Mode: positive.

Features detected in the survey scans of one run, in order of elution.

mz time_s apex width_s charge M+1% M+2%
832.591 1030 3.7e1 5 - - -
557.438 1031 1.4e2 12 - - -
473.350 1031 1.3e2 18 - - -
519.434 1031 1.3e2 4 - - -
674.614 1031 1.2e2 14 - - -
747.505 1031 1.2e2 4 - - -
581.548 1031 1.1e2 6 - - -
453.387 1031 1.0e2 25 - - -
420.322 1031 8.8e1 8 - - -
424.352 1032 1.4e2 11 - - -
505.414 1032 1.4e2 4 - - -
589.509 1032 1.3e2 15 - - -
559.466 1032 1.2e2 7 - - -
626.514 1032 1.2e2 4 - - -
731.461 1032 1.1e2 6 - - -
599.480 1032 1.1e2 6 - - -
443.321 1032 9.0e1 8 - - -
716.533 1032 7.4e1 5 - - -
661.459 1032 7.0e1 4 - - -
402.281 1032 6.3e1 6 - - -
433.338 1032 5.1e1 3 - - -
456.435 1032 4.9e1 6 - - -
653.646 1032 4.1e1 3 - - -
680.453 1032 1.3e2 5 1 55 -
585.471 1032 1.1e2 9 - - -
685.406 1032 1.0e2 8 - - -
489.390 1032 8.8e1 4 - - -
399.301 1032 8.4e1 5 - - -
569.437 1032 8.3e1 4 - - -
488.385 1032 8.1e1 4 - - -
583.561 1032 7.9e1 4 - - -
474.374 1032 7.5e1 10 - - -
672.494 1032 7.2e1 3 - - -
736.491 1032 5.8e1 5 - - -
679.651 1032 5.0e1 6 - - -
535.460 1033 1.3e2 5 - - -
505.420 1033 1.3e2 16 - - -
579.533 1033 1.3e2 7 - - -
561.479 1033 1.3e2 6 - - -
557.431 1033 1.2e2 5 - - -
668.572 1033 1.1e2 4 - - -
450.376 1033 1.0e2 4 - - -
540.425 1033 9.9e1 3 - - -
423.330 1033 9.8e1 7 - - -
500.388 1033 7.8e1 15 - - -
484.467 1033 7.0e1 5 - - -
291.241 1033 5.0e1 9 - - -
774.542 1033 4.4e1 6 - - -
539.502 1033 1.4e2 27 - - -
640.540 1033 1.3e2 6 - - -
558.460 1033 1.2e2 7 - - -
616.442 1033 1.1e2 21 - - -
429.295 1033 9.9e1 8 - - -
746.535 1033 9.4e1 11 - - -
408.339 1033 9.0e1 23 - - -
217.098 1033 9.0e1 16 - - -
661.604 1033 8.2e1 5 - - -
703.503 1033 7.2e1 4 - - -
471.353 1033 6.5e1 7 - - -
392.289 1033 5.4e1 4 - - -
367.297 1033 5.2e1 3 - - -
785.591 1033 4.1e1 4 - - -
149.021 1033 3.8e1 5 - - -
519.437 1034 1.4e2 7 - - -
273.157 1034 1.2e2 7 - - -
647.588 1034 1.1e2 10 - - -
443.314 1034 1.1e2 17 - - -
473.343 1034 1.0e2 6 - - -
405.303 1034 9.0e1 5 - - -
645.570 1034 9.0e1 10 - - -
502.406 1034 8.7e1 9 - - -
527.513 1034 7.2e1 13 - - -
570.567 1034 6.7e1 6 - - -
567.431 1034 5.7e1 4 - - -
758.565 1034 5.2e1 7 - - -
543.422 1034 1.2e2 29 - - -
481.421 1034 1.1e2 4 - - -
511.475 1034 1.1e2 5 - - -
395.324 1034 8.4e1 12 - - -
704.660 1034 8.2e1 12 - - -
383.315 1034 7.2e1 13 - - -
703.647 1034 4.6e1 6 - - -
626.529 1035 1.2e2 7 - - -
627.505 1035 1.1e2 4 - - -
451.375 1035 1.1e2 27 - - -
661.590 1035 9.8e1 7 - - -
408.337 1035 9.4e1 5 - - -
429.302 1035 9.0e1 10 - - -
349.280 1035 5.0e1 7 - - -
479.410 1035 1.3e2 3 - - -
503.401 1035 1.2e2 17 - - -
366.305 1035 1.2e2 17 - - -
393.301 1035 1.0e2 21 - - -
692.652 1035 9.2e1 7 - - -
583.448 1035 7.8e1 8 - - -
677.628 1035 7.8e1 3 - - -
706.676 1035 6.8e1 9 - - -
495.437 1036 1.1e2 13 - - -
659.489 1036 9.3e1 4 - - -
555.430 1036 8.8e1 6 - - -
597.581 1036 8.5e1 15 - - -
610.155 1036 7.0e1 18 1 60 -
426.382 1036 5.9e1 4 - - -
630.443 1036 4.9e1 7 - - -
832.601 1036 3.4e1 3 - - -
537.478 1036 1.3e2 3 - - -
543.430 1036 1.2e2 5 - - -
545.451 1036 1.1e2 5 - - -
654.553 1036 1.1e2 6 - - -
567.535 1036 1.0e2 9 - - -
380.313 1036 9.5e1 10 - - -
514.406 1036 8.9e1 7 - - -
102.087 1036 6.8e1 7 - - -
402.275 1036 6.2e1 7 - - -
385.278 1036 5.3e1 7 - - -
412.361 1036 4.8e1 7 - - -
513.388 1037 9.3e1 5 - - -
229.134 1037 4.2e1 5 - - -
705.655 1037 3.9e1 5 - - -
587.471 1037 1.3e2 5 - - -
466.401 1037 1.2e2 3 - - -
527.399 1037 1.1e2 3 - - -
701.535 1037 9.1e1 5 - - -
788.589 1037 6.6e1 5 - - -
541.533 1037 5.6e1 9 - - -
708.665 1037 4.8e1 5 - - -
720.693 1037 4.7e1 5 - - -
367.299 1037 4.3e1 6 - - -
640.534 1038 1.3e2 5 - - -
589.503 1038 1.3e2 5 - - -
700.181 1038 1.2e2 8 1 50 -
568.446 1038 9.8e1 8 - - -
652.635 1038 9.6e1 4 - - -
659.579 1038 9.2e1 3 - - -
679.540 1038 5.9e1 4 - - -
584.585 1038 5.4e1 5 - - -
898.730 1038 5.2e1 8 - - -
605.545 1038 1.4e2 4 - - -
415.285 1038 1.1e2 12 - - -
599.472 1038 1.0e2 4 - - -
647.589 1038 9.7e1 6 - - -
405.299 1038 8.9e1 10 - - -
700.630 1038 7.8e1 4 - - -
500.397 1038 7.5e1 4 - - -
472.363 1038 5.3e1 13 - - -
513.497 1038 4.7e1 6 - - -
182.186 1038 3.9e1 7 - - -
505.417 1039 1.2e2 17 - - -
647.574 1039 1.1e2 6 - - -
690.633 1039 1.0e2 4 - - -
703.509 1039 8.6e1 15 - - -
583.570 1039 7.7e1 7 - - -
645.572 1039 7.5e1 3 - - -
511.372 1039 6.9e1 6 - - -
577.376 1039 5.9e1 4 - - -
745.541 1039 5.7e1 4 - - -
595.556 1039 1.4e2 3 - - -
549.484 1039 1.3e2 4 - - -
557.441 1039 1.1e2 4 - - -
533.453 1039 1.1e2 11 - - -
490.402 1039 1.1e2 8 - - -
540.425 1039 1.0e2 6 - - -
666.642 1039 7.7e1 4 - - -
686.618 1039 7.7e1 7 - - -
474.366 1039 6.9e1 3 - - -
435.354 1039 6.1e1 5 - - -
570.570 1039 5.8e1 10 - - -
428.398 1039 4.4e1 3 - - -
479.404 1040 1.2e2 12 - - -
658.592 1040 1.2e2 10 - - -
682.580 1040 9.9e1 4 - - -
704.641 1040 8.9e1 7 - - -
392.292 1040 5.1e1 6 - - -
499.484 1040 3.8e1 5 - - -
834.580 1040 3.5e1 3 - - -
684.560 1040 1.4e2 4 - - -
547.459 1040 1.3e2 6 - - -
575.497 1040 1.3e2 8 - - -
674.607 1040 1.3e2 7 - - -
633.568 1040 1.3e2 16 - - -
466.409 1040 1.3e2 3 - - -
621.571 1040 1.2e2 7 - - -
429.301 1040 1.0e2 6 - - -
569.440 1040 8.5e1 9 - - -
420.325 1040 6.8e1 12 - - -
718.665 1040 6.6e1 11 - - -
949.673 1040 5.7e1 7 - - -
630.441 1040 5.3e1 8 - - -
215.120 1040 5.1e1 18 - - -
689.169 1040 4.1e1 4 - - -
553.518 1041 1.2e2 8 - - -
909.603 1041 9.3e1 6 - - -
408.340 1041 9.3e1 21 - - -
462.379 1041 8.9e1 19 - - -
397.329 1041 8.7e1 11 - - -
702.652 1041 7.8e1 6 - - -
716.517 1041 6.6e1 8 - - -
730.678 1041 4.8e1 5 - - -
195.121 1041 4.2e1 5 - - -
483.407 1041 1.4e2 6 - - -
